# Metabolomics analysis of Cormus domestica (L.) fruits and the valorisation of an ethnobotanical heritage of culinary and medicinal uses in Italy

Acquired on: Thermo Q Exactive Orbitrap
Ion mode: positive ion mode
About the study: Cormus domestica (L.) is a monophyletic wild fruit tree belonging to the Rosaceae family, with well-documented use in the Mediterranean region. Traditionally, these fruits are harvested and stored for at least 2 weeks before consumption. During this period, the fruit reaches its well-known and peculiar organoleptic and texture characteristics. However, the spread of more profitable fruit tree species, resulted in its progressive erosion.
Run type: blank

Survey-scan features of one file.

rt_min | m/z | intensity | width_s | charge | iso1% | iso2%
5.17 | 143.0337 | 9.2e5 | 2 | - | - | -
5.17 | 139.0387 | 2.7e5 | 4 | - | - | -
5.19 | 144.9819 | 2.8e5 | 4 | - | - | -
5.20 | 143.0337 | 9.1e5 | 4 | - | - | -
5.20 | 243.1201 | 6.5e5 | 9 | - | - | -
5.20 | 149.9973 | 5.4e5 | 236 | - | - | -
5.23 | 172.1330 | 1.2e6 | 13 | - | - | -
5.24 | 194.1148 | 4.8e5 | 9 | - | - | -
5.24 | 113.0960 | 2.7e5 | 65 | - | - | -
5.28 | 143.0337 | 8.6e5 | 2 | - | - | -
5.28 | 182.1902 | 6.0e5 | 5 | - | - | -
5.28 | 155.0702 | 3.2e5 | 15 | - | - | -
5.29 | 165.0912 | 3.1e5 | 27 | - | - | -
5.29 | 139.0389 | 2.8e5 | 16 | - | - | -
5.29 | 312.2168 | 2.8e5 | 4 | - | - | -
5.30 | 127.0752 | 4.5e5 | 8 | - | - | -
5.31 | 123.0439 | 2.8e5 | 114 | - | - | -
5.32 | 171.1016 | 3.2e5 | 26 | - | - | -
5.34 | 125.9861 | 1.4e6 | 11 | - | - | -
5.34 | 148.9758 | 2.7e5 | 5 | - | - | -
5.35 | 127.0751 | 4.0e5 | 2 | - | - | -
5.35 | 265.1045 | 3.3e5 | 8 | - | - | -
5.36 | 143.0337 | 8.2e5 | 2 | - | - | -
5.36 | 525.2881 | 1.1e6 | 2 | 1 | 25 | -
5.36 | 520.3327 | 1.0e6 | 2 | 1 | 26 | -
5.36 | 157.0860 | 2.8e5 | 19 | - | - | -
5.37 | 539.2673 | 1.2e6 | 3 | 1 | 26 | -
5.37 | 534.3119 | 8.8e5 | 3 | 1 | 25 | -
5.37 | 281.1284 | 3.1e5 | 2 | - | - | -
5.37 | 503.3061 | 2.7e5 | 2 | - | - | -
5.37 | 141.9585 | 2.6e6 | 3 | - | - | -
5.37 | 553.2465 | 1.5e6 | 3 | 1 | 29 | -
5.37 | 548.2912 | 1.0e6 | 3 | 1 | 27 | -
5.37 | 288.1179 | 5.6e5 | 3 | - | - | -
5.37 | 531.2646 | 3.2e5 | 2 | - | - | -
5.38 | 143.0337 | 8.8e5 | 2 | - | - | -
5.38 | 127.0751 | 4.3e5 | 2 | - | - | -
5.40 | 181.1222 | 5.0e5 | 17 | - | - | -
5.40 | 127.0752 | 4.4e5 | 10 | - | - | -
5.41 | 125.9861 | 1.5e6 | 4 | - | - | -
5.42 | 283.2824 | 5.6e5 | 12 | - | - | -
5.42 | 143.0337 | 9.4e5 | 3 | - | - | -
5.42 | 221.1145 | 4.3e5 | 19 | - | - | -
5.42 | 155.0702 | 3.8e5 | 25 | - | - | -
5.45 | 195.0625 | 5.2e5 | 16 | - | - | -
5.45 | 183.0987 | 2.8e5 | 6 | - | - | -
5.47 | 125.9861 | 1.4e6 | 4 | - | - | -
5.47 | 251.1252 | 1.2e6 | 7 | 1 | 13 | -
5.47 | 197.1176 | 3.6e5 | 14 | - | - | -
5.48 | 246.1699 | 3.8e5 | 11 | - | - | -
5.48 | 274.2012 | 3.5e5 | 8 | - | - | -
5.48 | 261.1890 | 2.8e5 | 7 | - | - | -
5.49 | 143.0337 | 8.5e5 | 3 | - | - | -
5.49 | 213.1456 | 4.0e5 | 9 | - | - | -
5.50 | 163.0753 | 7.6e5 | 12 | - | - | -
5.50 | 97.0647 | 5.2e5 | 8 | - | - | -
5.50 | 232.1694 | 3.2e5 | 4 | - | - | -
5.51 | 125.9861 | 1.5e6 | 12 | - | - | -
5.52 | 232.1542 | 7.9e5 | 8 | - | - | -
5.53 | 185.1175 | 4.9e5 | 12 | - | - | -
5.53 | 215.1274 | 4.0e5 | 4 | - | - | -
5.53 | 260.1856 | 1.9e6 | 8 | - | - | -
5.53 | 207.0990 | 1.7e6 | 10 | - | - | -
5.53 | 238.1128 | 6.1e5 | 8 | - | - | -
5.53 | 186.1851 | 3.5e5 | 10 | - | - | -
5.54 | 178.1589 | 4.3e5 | 5 | - | - | -
5.54 | 205.0568 | 2.7e5 | 47 | - | - | -
5.54 | 253.1408 | 1.0e6 | 9 | - | - | -
5.54 | 215.1271 | 3.7e5 | 1 | - | - | -
5.55 | 564.3590 | 6.6e5 | 3 | - | - | -
5.55 | 569.3142 | 5.0e5 | 3 | - | - | -
5.55 | 296.1518 | 3.5e5 | 3 | - | - | -
5.55 | 148.9759 | 2.8e5 | 59 | - | - | -
5.55 | 583.2935 | 6.9e5 | 2 | 1 | 23 | -
5.55 | 592.3173 | 6.0e5 | 3 | - | - | -
5.55 | 578.3382 | 5.1e5 | 2 | - | - | -
5.56 | 310.1310 | 1.2e6 | 2 | 2 | 25 | -
5.56 | 597.2727 | 8.6e5 | 2 | 1 | 25 | -
5.56 | 303.1414 | 6.8e5 | 2 | 2 | 30 | -
5.56 | 332.1129 | 5.8e5 | 2 | - | - | -
5.59 | 249.1096 | 4.8e5 | 17 | - | - | -
5.61 | 143.0337 | 9.1e5 | 8 | - | - | -
5.61 | 271.1515 | 4.4e5 | 19 | - | - | -
5.62 | 162.9915 | 1.5e6 | 21 | - | - | -
5.65 | 263.1253 | 4.0e5 | 9 | - | - | -
5.65 | 161.0596 | 4.0e5 | 23 | - | - | -
5.66 | 174.1487 | 7.2e5 | 8 | - | - | -
5.66 | 156.1382 | 3.3e5 | 8 | - | - | -
5.66 | 195.0652 | 3.1e5 | 4 | - | - | -
5.66 | 196.1305 | 6.4e5 | 7 | - | - | -
5.67 | 207.1590 | 1.3e6 | 10 | 1 | 12 | -
5.67 | 252.2168 | 9.3e5 | 8 | - | - | -
5.67 | 143.0337 | 8.2e5 | 2 | - | - | -
5.67 | 251.0889 | 5.3e5 | 4 | - | - | -
5.68 | 165.0912 | 3.4e5 | 9 | - | - | -
5.71 | 318.1649 | 4.5e5 | 2 | - | - | -
5.71 | 127.0752 | 4.0e5 | 6 | - | - | -
5.72 | 103.0753 | 1.2e6 | 92 | - | - | -
5.72 | 608.3849 | 3.5e5 | 2 | - | - | -
5.72 | 613.3406 | 2.9e5 | 2 | - | - | -
5.72 | 329.6664 | 5.7e5 | 3 | - | - | -
5.72 | 315.6872 | 4.4e5 | 2 | - | - | -
5.72 | 636.3437 | 3.1e5 | 2 | - | - | -
5.73 | 332.1440 | 8.2e5 | 3 | 2 | 29 | -
5.73 | 354.1260 | 4.3e5 | 3 | - | - | -
5.73 | 641.2991 | 3.9e5 | 2 | - | - | -
5.73 | 325.1543 | 4.7e5 | 3 | 2 | 32 | -
5.73 | 322.6768 | 3.8e5 | 3 | - | - | -
5.73 | 183.0987 | 2.7e5 | 5 | - | - | -
5.74 | 202.1800 | 4.0e5 | 9 | - | - | -
5.76 | 109.1011 | 1.7e6 | 28 | - | - | -
5.76 | 141.0909 | 8.6e5 | 90 | - | - | -
5.76 | 187.1327 | 5.7e5 | 11 | - | - | -
5.76 | 267.1202 | 1.6e6 | 5 | - | - | -
5.76 | 251.1252 | 1.2e6 | 9 | 1 | 14 | -
5.77 | 342.2638 | 1.1e6 | 5 | 1 | 22 | -
5.77 | 295.1515 | 5.4e5 | 8 | - | - | -
5.77 | 173.1171 | 4.8e5 | 10 | - | - | -
5.77 | 199.1439 | 4.6e5 | 6 | - | - | -
5.77 | 262.1648 | 4.3e5 | 4 | - | - | -
5.77 | 237.0520 | 4.1e5 | 6 | - | - | -
5.78 | 239.1251 | 2.2e6 | 6 | - | - | -
5.79 | 253.1044 | 6.3e5 | 13 | - | - | -
5.79 | 262.2012 | 4.3e5 | 5 | - | - | -
5.80 | 215.0701 | 7.1e5 | 6 | - | - | -
5.80 | 240.1283 | 2.9e5 | 6 | - | - | -
5.81 | 126.9814 | 2.4e6 | 267 | - | - | -
5.81 | 173.9773 | 4.9e5 | 243 | - | - | -
5.81 | 220.1305 | 3.2e5 | 5 | - | - | -
5.82 | 197.0782 | 1.0e6 | 12 | - | - | -
5.82 | 211.1330 | 4.2e5 | 7 | - | - | -
5.82 | 287.1463 | 2.8e5 | 10 | - | - | -
5.83 | 125.9861 | 1.7e6 | 8 | - | - | -
5.83 | 208.1905 | 1.3e6 | 8 | - | - | -
5.83 | 233.1146 | 3.8e5 | 8 | - | - | -
5.83 | 127.0752 | 3.9e5 | 7 | - | - | -
5.83 | 143.0702 | 3.1e5 | 385 | - | - | -
5.84 | 107.0702 | 1.2e6 | 10 | - | - | -
5.84 | 125.0960 | 9.6e5 | 20 | - | - | -
5.84 | 143.0336 | 8.3e5 | 6 | - | - | -
5.85 | 251.1851 | 1.2e6 | 8 | 1 | 14 | -
5.85 | 205.0832 | 4.4e5 | 10 | - | - | -
5.85 | 175.0963 | 2.8e5 | 9 | - | - | -
5.86 | 180.1592 | 5.0e5 | 8 | - | - | -
5.86 | 195.1352 | 3.5e5 | 6 | - | - | -
5.86 | 179.1068 | 4.8e5 | 9 | - | - | -
5.87 | 347.1675 | 4.6e5 | 2 | - | - | -
5.87 | 340.1779 | 3.2e5 | 2 | - | - | -
5.87 | 351.6795 | 5.8e5 | 3 | - | - | -
5.87 | 354.1571 | 5.3e5 | 3 | 2 | 37 | -
5.87 | 337.7001 | 5.2e5 | 2 | - | - | -
5.87 | 164.1361 | 4.4e5 | 8 | - | - | -
5.87 | 344.6898 | 4.1e5 | 3 | - | - | -
5.88 | 376.1390 | 3.3e5 | 2 | - | - | -
5.89 | 137.1324 | 8.0e5 | 8 | - | - | -
5.89 | 215.1575 | 3.2e5 | 4 | - | - | -
5.89 | 101.0960 | 7.0e5 | 63 | - | - | -
5.90 | 182.0234 | 5.5e5 | 219 | - | - | -
5.91 | 143.0336 | 8.2e5 | 3 | - | - | -
5.92 | 300.2168 | 4.1e5 | 4 | - | - | -
5.92 | 235.1538 | 4.1e5 | 6 | - | - | -
5.93 | 125.9861 | 1.9e6 | 4 | - | - | -
5.93 | 277.1410 | 1.4e6 | 3 | 1 | 13 | -
5.93 | 295.1515 | 7.8e5 | 4 | - | - | -
5.93 | 237.1485 | 5.6e5 | 4 | - | - | -
5.93 | 83.0854 | 6.4e5 | 108 | - | - | -
5.94 | 224.1335 | 1.8e6 | 13 | - | - | -
5.94 | 183.0779 | 1.5e6 | 6 | - | - | -
5.94 | 124.1201 | 1.4e6 | 13 | - | - | -
5.94 | 246.2062 | 1.0e6 | 8 | 1 | 16 | -
5.94 | 101.0596 | 8.0e5 | 375 | - | - | -
5.94 | 214.1800 | 5.4e5 | 10 | - | - | -
5.94 | 152.1150 | 4.7e5 | 10 | - | - | -
5.94 | 127.0751 | 3.7e5 | 6 | - | - | -
5.94 | 133.1010 | 8.5e5 | 15 | - | - | -
5.94 | 143.0336 | 8.4e5 | 3 | - | - | -
5.94 | 280.2118 | 3.4e5 | 6 | - | - | -
5.95 | 205.0605 | 7.2e5 | 5 | - | - | -
5.95 | 173.2092 | 6.9e5 | 5 | - | - | -
5.95 | 199.0936 | 3.0e5 | 10 | - | - | -
5.96 | 105.0698 | 3.3e5 | 17 | - | - | -
5.96 | 201.0884 | 7.4e5 | 6 | - | - | -
5.97 | 161.0959 | 1.6e6 | 6 | 1 | 13 | -
5.97 | 239.1043 | 3.5e5 | 11 | - | - | -
5.97 | 285.1010 | 3.1e5 | 10 | - | - | -
5.97 | 257.1721 | 2.7e5 | 3 | - | - | -
5.98 | 191.1040 | 1.3e6 | 13 | - | - | -
5.98 | 127.0751 | 3.6e5 | 3 | - | - | -
5.99 | 162.9915 | 1.4e6 | 30 | - | - | -
5.99 | 153.1272 | 6.8e5 | 32 | - | - | -
5.99 | 211.1331 | 4.3e5 | 4 | - | - | -
5.99 | 255.0838 | 4.5e5 | 4 | - | - | -
6.00 | 215.1254 | 3.4e5 | 33 | - | - | -
6.00 | 359.7132 | 5.3e5 | 2 | - | - | -
6.01 | 376.1702 | 4.4e5 | 2 | - | - | -
6.01 | 366.7029 | 3.8e5 | 2 | - | - | -
6.01 | 369.1801 | 3.1e5 | 2 | - | - | -
6.01 | 357.2356 | 2.8e5 | 2 | - | - | -
6.01 | 373.6925 | 4.1e5 | 2 | - | - | -
6.01 | 217.0469 | 2.7e5 | 5 | - | - | -
